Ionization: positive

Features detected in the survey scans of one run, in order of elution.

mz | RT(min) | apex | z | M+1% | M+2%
246.206 | 1.83 | 5.9e3 | - | - | -
272.933 | 1.84 | 5.0e3 | - | - | -
192.065 | 1.84 | 5.0e3 | - | - | -
236.989 | 1.84 | 3.4e3 | - | - | -
209.092 | 1.84 | 3.3e3 | - | - | -
271.920 | 1.84 | 2.9e3 | - | - | -
218.974 | 1.84 | 2.8e3 | - | - | -
167.012 | 1.85 | 9.6e3 | - | - | -
174.052 | 1.85 | 2.7e3 | - | - | -
434.189 | 1.85 | 3.1e3 | 1 | 23 | -
272.936 | 1.86 | 5.0e3 | - | - | -
216.086 | 1.86 | 2.6e3 | - | - | -
258.130 | 1.86 | 3.6e3 | - | - | -
668.031 | 1.87 | 1.3e4 | - | - | -
334.520 | 1.87 | 8.3e3 | - | - | -
397.014 | 1.87 | 5.5e3 | 2 | 41 | -
652.067 | 1.87 | 5.3e3 | - | - | -
383.010 | 1.87 | 4.5e3 | - | - | -
367.562 | 1.87 | 3.4e3 | 2 | 34 | -
675.091 | 1.87 | 3.2e3 | 1 | 25 | -
380.019 | 1.87 | 2.7e3 | 2 | 37 | -
653.112 | 1.87 | 1.9e4 | 1 | 20 | -
112.050 | 1.87 | 1.7e4 | - | - | -
478.108 | 1.87 | 1.4e4 | 1 | 16 | -
278.071 | 1.87 | 7.1e3 | - | - | -
338.048 | 1.87 | 6.9e3 | 2 | 27 | -
388.010 | 1.87 | 6.6e3 | 2 | 29 | -
268.103 | 1.87 | 6.4e3 | - | - | -
691.059 | 1.87 | 6.3e3 | - | - | -
258.531 | 1.87 | 6.0e3 | - | - | -
375.552 | 1.87 | 5.2e3 | 2 | 30 | -
383.014 | 1.87 | 4.1e3 | - | - | -
516.057 | 1.87 | 3.5e3 | - | - | -
405.510 | 1.87 | 2.6e3 | 2 | 49 | -
396.504 | 1.87 | 2.5e3 | - | - | -
556.002 | 1.88 | 5.8e3 | - | - | -
252.110 | 1.88 | 4.2e3 | - | - | -
574.128 | 1.88 | 4.0e3 | 1 | 25 | -
255.000 | 1.88 | 3.2e3 | - | - | -
324.056 | 1.88 | 3.1e3 | - | - | -
405.008 | 1.88 | 3.0e3 | 1 | 43 | -
669.105 | 1.88 | 2.0e4 | 1 | 22 | 5
354.030 | 1.88 | 1.7e4 | 2 | 24 | -
153.041 | 1.88 | 6.8e3 | - | - | -
335.058 | 1.88 | 5.6e3 | 2 | 25 | -
518.055 | 1.88 | 4.8e3 | - | - | -
363.035 | 1.88 | 3.6e3 | - | - | -
498.554 | 1.89 | 1.5e4 | 2 | 40 | -
490.569 | 1.89 | 4.3e3 | 2 | 48 | -
707.048 | 1.89 | 3.3e3 | - | - | -
462.005 | 1.89 | 2.8e3 | - | - | -
517.528 | 1.89 | 6.2e3 | - | - | -
506.549 | 1.89 | 3.5e3 | 1 | 40 | -
310.176 | 1.90 | 1.0e4 | 1 | 18 | -
254.161 | 1.90 | 4.7e3 | - | - | -
487.578 | 1.90 | 4.5e3 | 2 | 42 | -
654.096 | 1.90 | 1.3e4 | 1 | 18 | 11
267.029 | 1.90 | 1.2e4 | - | - | -
487.039 | 1.90 | 6.1e3 | - | - | -
468.068 | 1.90 | 5.1e3 | - | - | -
692.042 | 1.90 | 3.2e3 | - | - | -
149.060 | 1.91 | 2.0e4 | 1 | 9 | -
369.112 | 1.91 | 1.7e4 | 1 | 17 | -
120.338 | 1.91 | 1.4e4 | - | - | -
102.047 | 1.91 | 1.2e4 | - | - | -
91.054 | 1.91 | 9.5e3 | 1 | 9 | -
119.072 | 1.91 | 8.5e3 | - | - | -
188.067 | 1.91 | 8.4e3 | - | - | -
302.001 | 1.91 | 7.8e3 | - | - | -
234.059 | 1.91 | 6.7e3 | 1 | 21 | -
93.069 | 1.91 | 6.5e3 | - | - | -
247.128 | 1.91 | 6.3e3 | - | - | -
245.058 | 1.91 | 5.5e3 | - | - | -
77.039 | 1.91 | 5.2e3 | - | - | -
251.045 | 1.91 | 4.8e3 | - | - | -
453.065 | 1.91 | 4.5e3 | - | - | -
272.021 | 1.91 | 4.4e3 | - | - | -
358.042 | 1.91 | 4.2e3 | 1 | 28 | -
210.051 | 1.91 | 4.2e3 | - | - | -
352.000 | 1.91 | 4.1e3 | - | - | -
391.094 | 1.91 | 3.4e3 | - | - | -
117.057 | 1.91 | 3.3e3 | - | - | -
347.062 | 1.91 | 3.2e3 | - | - | -
393.026 | 1.91 | 2.7e3 | - | - | -
339.065 | 1.91 | 1.1e4 | 2 | 22 | -
204.034 | 1.91 | 7.4e3 | - | - | -
279.092 | 1.91 | 6.9e3 | 1 | 20 | -
693.115 | 1.91 | 4.4e3 | - | - | -
447.595 | 1.91 | 3.8e3 | - | - | -
246.206 | 1.91 | 3.5e3 | - | - | -
466.567 | 1.91 | 2.8e3 | - | - | -
233.552 | 1.91 | 2.6e3 | - | - | -
550.118 | 1.92 | 1.1e4 | 1 | 20 | -
491.585 | 1.92 | 9.8e3 | 2 | 37 | -
510.558 | 1.92 | 6.0e3 | 2 | 38 | -
458.573 | 1.92 | 5.3e3 | - | - | -
588.062 | 1.92 | 2.9e3 | - | - | -
992.292 | 1.92 | 2.7e3 | 2 | 86 | -
503.591 | 1.92 | 2.6e3 | 2 | 39 | -
439.596 | 1.92 | 1.0e4 | - | - | -
592.610 | 1.92 | 4.9e3 | - | - | -
294.538 | 1.92 | 4.8e3 | - | - | -
266.073 | 1.92 | 3.8e3 | - | - | -
499.580 | 1.92 | 3.5e3 | - | - | -
366.034 | 1.92 | 3.3e3 | - | - | -
348.068 | 1.92 | 2.6e3 | - | - | -
589.140 | 1.93 | 1.8e4 | 1 | 21 | -
306.051 | 1.93 | 1.6e4 | 2 | 24 | -
462.100 | 1.93 | 1.2e4 | 1 | 18 | -
314.047 | 1.93 | 6.8e3 | 2 | 28 | -
476.037 | 1.93 | 6.0e3 | - | - | -
315.055 | 1.93 | 5.5e3 | - | - | -
611.587 | 1.93 | 4.4e3 | - | - | -
447.055 | 1.93 | 3.6e3 | - | - | -
438.088 | 1.93 | 3.4e3 | - | - | -
611.093 | 1.93 | 3.4e3 | - | - | -
287.076 | 1.93 | 4.4e3 | - | - | -
619.579 | 1.93 | 2.9e3 | - | - | -
440.089 | 1.94 | 1.1e4 | 2 | 35 | -
367.151 | 1.94 | 1.0e4 | - | - | -
298.114 | 1.94 | 7.6e3 | - | - | -
459.065 | 1.94 | 6.8e3 | - | - | -
396.708 | 1.94 | 5.5e3 | 2 | 32 | -
600.606 | 1.94 | 5.4e3 | 2 | 38 | -
330.058 | 1.94 | 4.7e3 | - | - | -
385.717 | 1.94 | 6.0e3 | 2 | 39 | -
581.098 | 1.94 | 5.0e3 | 2 | 47 | -
593.105 | 1.94 | 4.0e3 | 2 | 41 | -
459.601 | 1.95 | 1.5e4 | 2 | 43 | -
612.613 | 1.95 | 6.6e3 | 2 | 44 | -
467.057 | 1.95 | 6.0e3 | - | - | -
624.124 | 1.95 | 5.7e3 | 2 | 51 | -
600.068 | 1.95 | 4.6e3 | - | - | -
631.587 | 1.95 | 3.8e3 | - | - | -
623.591 | 1.95 | 3.6e3 | - | - | -
604.615 | 1.95 | 3.6e3 | - | - | -
440.967 | 1.95 | 3.4e3 | - | - | -
587.619 | 1.95 | 3.3e3 | 3 | 89 | -
429.069 | 1.95 | 3.1e3 | 3 | 56 | -
551.104 | 1.95 | 3.1e3 | - | - | -
441.218 | 1.95 | 3.1e3 | 2 | 82 | -
319.385 | 1.95 | 2.8e3 | 3 | 44 | -
895.162 | 1.95 | 2.5e3 | - | - | -
478.575 | 1.96 | 9.6e3 | 2 | 41 | -
470.584 | 1.96 | 4.8e3 | - | - | -
401.213 | 1.96 | 4.7e3 | - | - | -
467.595 | 1.96 | 3.4e3 | - | - | -
643.099 | 1.96 | 2.7e3 | 2 | 72 | -
471.603 | 1.96 | 2.7e3 | 2 | 56 | -
262.083 | 1.96 | 7.2e3 | - | - | -
470.579 | 1.96 | 4.6e3 | - | - | -
616.619 | 1.96 | 3.3e3 | 2 | 46 | -
451.599 | 1.97 | 6.1e3 | - | - | -
447.547 | 1.97 | 5.4e3 | - | - | -
856.140 | 1.97 | 4.8e3 | - | - | -
526.181 | 1.97 | 4.7e3 | 1 | 22 | -
423.056 | 1.97 | 4.6e3 | 2 | 31 | -
404.083 | 1.97 | 3.4e3 | 2 | 31 | -
466.521 | 1.97 | 2.6e3 | - | - | -
255.608 | 1.97 | 2.6e3 | - | - | -
306.543 | 1.97 | 1.4e4 | 2 | 25 | -
612.077 | 1.97 | 7.1e3 | - | - | -
315.547 | 1.97 | 6.4e3 | - | - | -
299.083 | 1.97 | 4.0e3 | - | - | -
510.215 | 1.97 | 3.6e3 | 1 | 26 | -
880.156 | 1.97 | 3.1e3 | 1 | 36 | -
314.539 | 1.98 | 3.4e3 | - | - | -
590.123 | 1.98 | 1.0e4 | 1 | 20 | -
305.087 | 1.98 | 1.0e4 | - | - | -
265.080 | 1.98 | 7.9e3 | - | - | -
282.119 | 1.98 | 7.6e3 | - | - | -
328.699 | 1.98 | 7.3e3 | - | - | -
523.227 | 1.98 | 6.2e3 | 2 | 44 | -
460.092 | 1.98 | 6.0e3 | 2 | 40 | -
471.074 | 1.98 | 5.1e3 | - | - | -
479.064 | 1.98 | 4.9e3 | - | - | -
256.174 | 1.98 | 3.1e3 | - | - | -
552.733 | 1.98 | 3.0e3 | 2 | 56 | -
329.194 | 1.98 | 2.8e3 | - | - | -
534.217 | 1.99 | 8.0e3 | 2 | 45 | -
452.096 | 1.99 | 7.6e3 | 2 | 37 | -
255.003 | 1.99 | 3.1e3 | - | - | -
843.865 | 1.99 | 1.2e4 | 1 | 20 | -
859.843 | 1.99 | 5.3e3 | 1 | 20 | -
430.737 | 1.99 | 3.8e3 | 2 | 44 | -
430.420 | 1.99 | 3.6e3 | - | - | -
821.885 | 2.00 | 1.2e4 | 1 | 19 | -
439.426 | 2.00 | 3.9e3 | - | - | -
236.992 | 2.00 | 3.6e3 | - | - | -
364.877 | 2.01 | 4.0e3 | 3 | 66 | -
282.907 | 2.01 | 3.0e3 | - | - | -
238.153 | 2.01 | 3.0e3 | - | - | -
318.877 | 2.02 | 9.5e3 | - | - | -
100.113 | 2.02 | 7.6e3 | - | - | -
77.039 | 2.02 | 7.0e3 | - | - | -
231.907 | 2.02 | 5.3e3 | - | - | -
601.091 | 2.02 | 4.3e3 | - | - | -
101.951 | 2.02 | 3.8e3 | - | - | -
199.189 | 2.02 | 3.2e3 | - | - | -
122.097 | 2.02 | 2.6e3 | - | - | -
